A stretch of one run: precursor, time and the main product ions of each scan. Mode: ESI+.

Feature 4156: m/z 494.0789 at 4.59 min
strong (>30%): 269.0956

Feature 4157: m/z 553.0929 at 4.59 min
strong (>30%): 296.0231 479.0852
medium (5-30%): 403.9934 480.1438

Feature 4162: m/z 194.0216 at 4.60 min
strong (>30%): 148.0743

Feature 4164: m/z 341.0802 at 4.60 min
strong (>30%): 278.0904 341.0793

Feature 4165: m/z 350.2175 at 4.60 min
strong (>30%): 104.0587 133.0246 150.0542 203.1505
medium (5-30%): 120.0804 133.0311 203.1064 230.0669 305.1467

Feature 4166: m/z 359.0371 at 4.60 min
strong (>30%): 140.0618 240.0914 240.1088 359.0349
medium (5-30%): 119.0693 163.9700 209.9766

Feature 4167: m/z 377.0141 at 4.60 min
strong (>30%): 70.0637 156.0411 162.0038 194.0202 206.0348

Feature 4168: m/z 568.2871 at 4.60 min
strong (>30%): 568.2857
medium (5-30%): 209.9990 225.9738 271.1256
weak (<5%): 225.9569 281.1451 288.1340 437.2478 451.2239 469.2111

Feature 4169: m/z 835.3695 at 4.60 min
strong (>30%): 835.3646
medium (5-30%): 112.8969 281.0014

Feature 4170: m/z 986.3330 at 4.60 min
strong (>30%): 986.3065
medium (5-30%): 986.4477 986.5536

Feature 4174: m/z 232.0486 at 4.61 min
strong (>30%): 85.0253 161.0804
medium (5-30%): 56.0501 61.0137 72.0787 82.9954 104.0487 112.1144 118.0610 132.0798 133.0732 133.0846 138.0402 139.0210 146.0482 154.0324 157.0362 160.0725

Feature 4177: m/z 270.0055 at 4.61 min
strong (>30%): 81.9973 144.0073 144.0174 188.0037
medium (5-30%): 86.9525 86.9577 98.9525 100.9685 111.9998 114.0165 115.9845 122.9336 141.9942 156.0727

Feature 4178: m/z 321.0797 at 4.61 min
strong (>30%): 104.0558 172.0308 182.0308 228.0571 275.0687

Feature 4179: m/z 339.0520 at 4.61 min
strong (>30%): 57.0709 81.9910 141.9975 144.0073 188.0056 189.9954 256.9539

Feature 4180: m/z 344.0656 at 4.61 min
strong (>30%): 78.9619 89.0617 112.8984 133.0878 327.0643

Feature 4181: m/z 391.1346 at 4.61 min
strong (>30%): 149.0249 184.0841 222.0136 242.0856 242.0966 261.0562 261.0744 355.1183

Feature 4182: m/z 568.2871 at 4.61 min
strong (>30%): 104.0501 225.9611 225.9780 288.1436 288.1603 296.0424 434.1825 451.2120 469.1989 469.2324

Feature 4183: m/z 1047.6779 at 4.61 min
strong (>30%): 1047.7026
medium (5-30%): 1047.4342 1047.5206 1047.7799

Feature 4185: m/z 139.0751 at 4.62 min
strong (>30%): 40.9654 41.0428 52.0333 53.0386 54.0338 67.0583 77.0394 78.0318 79.0430 81.0457 81.0596 92.0529 93.0519 94.0536 94.0672 95.0593 95.0744 96.0704 139.0772

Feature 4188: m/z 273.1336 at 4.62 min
strong (>30%): 137.0743

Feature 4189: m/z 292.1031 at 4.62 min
strong (>30%): 102.0870 120.1003 121.0199 137.0776 151.0368

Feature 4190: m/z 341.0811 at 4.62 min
strong (>30%): 191.9975

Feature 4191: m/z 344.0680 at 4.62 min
strong (>30%): 327.0742
medium (5-30%): 89.0642 263.1490

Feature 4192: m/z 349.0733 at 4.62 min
strong (>30%): 112.0087 155.9971 187.9958

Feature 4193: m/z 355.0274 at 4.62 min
strong (>30%): 58.0667 70.0659 97.0272 136.0594 161.9857 250.0916
medium (5-30%): 136.0725 137.0661 138.0731 159.9693 187.9978 205.9701 267.0683 298.0838

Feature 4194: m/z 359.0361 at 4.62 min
strong (>30%): 72.0822 143.1182 359.0346
medium (5-30%): 140.0666 171.1085 209.9683 240.0868 240.1042

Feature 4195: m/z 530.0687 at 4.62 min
strong (>30%): 321.0738 359.0187 359.0346

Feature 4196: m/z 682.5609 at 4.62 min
strong (>30%): 264.2603 264.2763 502.4810 520.4999 682.5686
medium (5-30%): 490.4890 502.4904 502.5219 533.1041 593.3138

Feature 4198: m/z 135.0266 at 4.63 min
strong (>30%): 60.9895 63.0054 73.9965

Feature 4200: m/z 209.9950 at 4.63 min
strong (>30%): 40.9627 56.0511 61.0125 74.0243
medium (5-30%): 59.0474 87.0245 123.0379

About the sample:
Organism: Homo sapiens
MS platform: ABI Sciex 6600 TripleTOF
Run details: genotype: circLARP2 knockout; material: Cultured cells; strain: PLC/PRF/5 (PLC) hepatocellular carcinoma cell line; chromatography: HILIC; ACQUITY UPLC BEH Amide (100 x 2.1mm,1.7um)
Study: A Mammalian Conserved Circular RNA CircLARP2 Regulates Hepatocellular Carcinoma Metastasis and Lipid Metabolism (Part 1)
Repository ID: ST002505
